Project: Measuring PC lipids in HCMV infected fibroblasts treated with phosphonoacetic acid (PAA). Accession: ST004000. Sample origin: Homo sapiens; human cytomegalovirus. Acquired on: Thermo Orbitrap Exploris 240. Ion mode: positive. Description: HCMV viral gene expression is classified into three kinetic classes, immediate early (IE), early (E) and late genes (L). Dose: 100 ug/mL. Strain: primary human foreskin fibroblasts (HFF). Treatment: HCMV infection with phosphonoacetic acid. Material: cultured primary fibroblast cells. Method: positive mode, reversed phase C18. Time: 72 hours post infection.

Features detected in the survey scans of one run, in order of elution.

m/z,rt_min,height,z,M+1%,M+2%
533.439,10.83,6.5e4,-,-,-
1455.013,10.84,1.7e5,-,-,-
1475.991,10.84,1.2e5,1,69,-
1004.804,10.84,6.5e4,-,-,-
1449.051,10.86,2.5e5,1,71,35
562.402,10.86,9.1e4,-,-,-
680.703,10.86,8.9e4,-,-,-
808.739,10.88,1.1e5,-,-,-
1006.818,10.88,7.0e4,-,-,-
1502.006,10.89,1.5e5,1,77,75
872.651,10.89,9.7e4,-,-,-
981.808,10.89,7.7e4,-,-,-
862.647,10.89,7.7e4,-,-,-
531.462,10.89,6.7e4,-,-,-
1475.067,10.91,4.4e5,1,85,40
1480.023,10.91,2.5e5,1,93,56
766.692,10.91,2.3e5,1,50,-
419.316,10.91,1.0e5,-,-,-
300.072,10.91,6.9e4,-,-,-
850.785,10.92,1.2e5,1,72,-
1523.989,10.92,8.4e4,-,-,-
1458.042,10.96,1.2e5,1,96,49
559.493,10.96,8.1e4,-,-,-
674.630,10.97,7.1e4,-,-,-
1478.078,10.97,6.4e4,-,-,-
497.382,10.97,6.1e4,-,-,-
834.755,10.99,1.2e5,-,-,-
726.502,10.99,8.9e4,-,-,-
733.556,10.99,7.5e4,-,-,-
877.804,10.99,7.1e4,-,-,-
1379.382,11.00,1.6e5,-,-,-
700.627,11.00,1.4e5,1,68,-
1101.813,11.00,1.2e5,2,85,-
792.708,11.02,2.8e5,1,44,-
838.838,11.02,7.3e4,-,-,-
651.866,11.04,7.1e4,-,-,-
876.801,11.05,1.1e5,-,-,-
379.916,11.05,1.0e5,-,-,-
848.769,11.05,8.8e4,-,-,-
512.415,11.05,6.2e4,-,-,-
1501.082,11.07,1.0e5,-,-,-
699.256,11.07,9.4e4,-,-,-
610.624,11.07,8.0e4,-,-,-
695.722,11.07,6.2e4,-,-,-
591.436,11.09,1.1e5,-,-,-
424.897,11.09,9.6e4,-,-,-
311.234,11.09,8.7e4,-,-,-
733.452,11.09,6.4e4,-,-,-
902.817,11.12,1.0e5,-,-,-
582.862,11.12,8.1e4,-,-,-
614.484,11.12,6.7e4,-,-,-
236.173,11.12,6.6e4,-,-,-
778.590,11.13,9.4e4,-,-,-
611.185,11.13,7.8e4,-,-,-
907.260,11.13,7.3e4,-,-,-
780.707,11.17,1.0e5,-,-,-
860.771,11.17,9.9e4,1,75,-
318.244,11.17,9.6e4,-,-,-
533.439,11.17,8.0e4,-,-,-
517.447,11.17,7.1e4,-,-,-
544.137,11.17,6.2e4,-,-,-
536.165,11.17,6.1e4,-,-,-
835.239,11.18,1.0e5,-,-,-
1139.820,11.18,9.5e4,-,-,-
468.389,11.18,7.5e4,-,-,-
818.723,11.20,1.9e5,1,64,-
956.802,11.20,1.1e5,-,-,-
560.872,11.20,6.3e4,-,-,-
520.399,11.21,1.1e5,-,-,-
278.245,11.23,8.3e4,-,-,-
496.420,11.23,7.2e4,-,-,-
306.290,11.23,6.2e4,-,-,-
885.673,11.25,8.8e5,1,59,28
863.691,11.25,8.2e5,1,73,-
907.728,11.25,7.0e5,1,87,28
768.707,11.25,5.0e5,1,46,-
901.646,11.25,3.4e5,1,60,-
852.801,11.25,2.9e5,1,56,-
810.754,11.25,2.8e5,-,-,-
838.785,11.25,2.3e5,-,-,-
978.790,11.25,2.2e5,1,72,-
824.770,11.25,1.7e5,1,68,-
447.347,11.25,1.2e5,-,-,-
451.375,11.25,7.8e4,-,-,-
626.282,11.25,6.5e4,-,-,-
297.219,11.26,1.8e5,-,-,-
806.723,11.26,1.3e5,-,-,-
492.884,11.26,1.1e5,-,-,-
624.847,11.26,1.0e5,-,-,-
1424.391,11.28,9.3e5,-,-,-
1452.402,11.28,1.8e5,1,111,93
518.384,11.28,1.6e5,-,-,-
862.647,11.28,7.3e4,-,-,-
370.355,11.29,9.0e4,-,-,-
888.803,11.29,8.9e4,-,-,-
213.204,11.29,6.9e4,-,-,-
432.280,11.29,6.5e4,-,-,-
835.238,11.33,1.2e5,-,-,-
906.259,11.33,7.3e4,-,-,-
878.817,11.34,7.1e5,1,61,19
